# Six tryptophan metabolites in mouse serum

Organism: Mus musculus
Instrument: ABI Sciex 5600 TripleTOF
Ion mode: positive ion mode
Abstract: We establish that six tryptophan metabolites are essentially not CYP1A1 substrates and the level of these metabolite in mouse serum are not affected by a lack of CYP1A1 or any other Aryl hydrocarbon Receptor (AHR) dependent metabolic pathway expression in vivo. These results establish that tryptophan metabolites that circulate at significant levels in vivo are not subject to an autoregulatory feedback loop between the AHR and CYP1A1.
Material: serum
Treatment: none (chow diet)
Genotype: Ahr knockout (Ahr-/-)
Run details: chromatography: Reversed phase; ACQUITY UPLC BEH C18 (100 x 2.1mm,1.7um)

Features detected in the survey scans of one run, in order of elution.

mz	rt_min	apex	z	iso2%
797.6214	18.13	6.6e2	-	-
687.5499	18.13	6.5e2	-	-
716.4237	18.13	6.5e2	-	-
353.1565	18.13	6.3e2	-	-
303.2254	18.13	6.3e2	-	-
687.4012	18.13	6.1e2	-	-
250.1774	18.13	6.0e2	-	-
628.4294	18.13	5.8e2	-	-
551.5020	18.13	5.7e2	-	-
856.5763	18.13	5.5e2	-	-
872.9412	18.13	5.3e2	-	-
841.5823	18.13	5.2e2	-	-
467.3725	18.13	5.2e2	-	-
617.5098	18.13	5.1e2	-	-
870.5510	18.13	4.8e2	-	-
369.3516	18.13	4.6e2	-	-
868.5535	18.13	4.3e2	-	-
395.3697	18.13	4.3e2	-	-
917.6896	18.13	3.7e2	-	-
854.6229	18.13	3.5e2	-	-
728.5575	18.17	1.3e3	1	-
783.5663	18.17	1.3e3	-	-
846.6311	18.17	1.2e3	-	-
352.1687	18.17	1.2e3	-	-
925.7091	18.17	1.2e3	1	64
387.1821	18.17	1.1e3	-	-
796.7592	18.17	1.1e3	-	-
748.6105	18.17	1.0e3	-	-
823.6291	18.17	9.8e2	-	-
798.6316	18.17	9.3e2	-	-
846.5454	18.17	9.0e2	-	-
335.1258	18.17	8.8e2	-	-
605.5465	18.17	7.6e2	-	-
575.5057	18.17	7.4e2	-	-
413.2712	18.17	7.4e2	-	-
777.5545	18.17	7.2e2	-	-
228.1956	18.17	6.8e2	-	-
441.2096	18.17	6.5e2	-	-
662.5388	18.17	6.2e2	-	-
884.6076	18.17	6.2e2	-	-
226.1823	18.17	5.4e2	-	-
647.5551	18.17	5.3e2	-	-
397.3333	18.17	4.8e2	-	-
915.6857	18.17	4.3e2	-	-
926.7000	18.17	3.5e2	-	-
108.0800	18.17	3.3e2	-	-
760.5826	18.22	1.0e3	-	-
815.6288	18.22	7.9e2	1	-
759.6076	18.22	6.2e2	-	-
801.6761	18.22	5.6e2	-	-
688.4973	18.22	5.3e2	-	-
266.1726	18.22	4.2e2	-	-
910.5230	18.26	8.8e2	1	-
785.6252	18.30	1.0e3	-	-
496.4203	18.30	7.0e2	-	-
501.3761	18.35	1.3e3	1	-
323.2581	18.35	5.6e2	-	-
344.2749	18.35	3.4e2	-	-
903.7164	18.35	3.1e2	-	-
967.7196	18.35	2.9e2	-	-
700.4512	18.39	4.8e2	-	-
436.3974	18.39	3.8e2	-	-
928.7242	18.39	3.7e2	-	-
795.6883	18.39	3.5e2	-	-
69.9929	18.39	3.4e2	-	-
421.2737	18.39	2.4e2	-	-
628.5358	18.39	2.2e2	-	-
803.6003	18.43	6.6e2	-	-
421.7731	18.43	5.0e2	-	-
774.4881	18.43	3.9e2	-	-
434.7712	18.43	3.3e2	-	-
423.2754	18.43	3.3e2	-	-
173.0794	18.43	1.9e2	-	-
339.1818	18.48	8.9e2	-	-
923.6927	18.48	4.8e2	-	-
637.4785	18.48	3.7e2	-	-
540.4476	18.48	3.6e2	-	-
790.5608	18.48	2.7e2	-	-
184.9848	18.48	2.3e2	-	-
738.6218	18.48	1.9e2	-	-
504.3461	18.48	1.8e2	-	-
574.3834	18.52	1.2e3	1	-
413.3235	18.52	8.9e2	1	-
524.4508	18.52	3.2e2	-	-
408.3668	18.52	2.8e2	-	-
432.2380	18.52	2.5e2	-	-
794.6818	18.56	5.8e2	-	-
577.5183	18.56	5.4e2	-	-
900.6958	18.56	4.7e2	-	-
452.3949	18.56	4.5e2	-	-
195.1015	18.56	2.8e2	-	-
842.5912	18.56	2.7e2	-	-
917.7006	18.56	2.6e2	-	-
115.9631	18.56	2.5e2	-	-
99.9687	18.56	2.1e2	-	-
145.9541	18.56	1.8e2	-	-
637.5548	18.61	6.5e2	-	-
743.5773	18.61	5.6e2	-	-
283.2630	18.61	4.4e2	-	-
414.7828	18.61	3.7e2	-	-
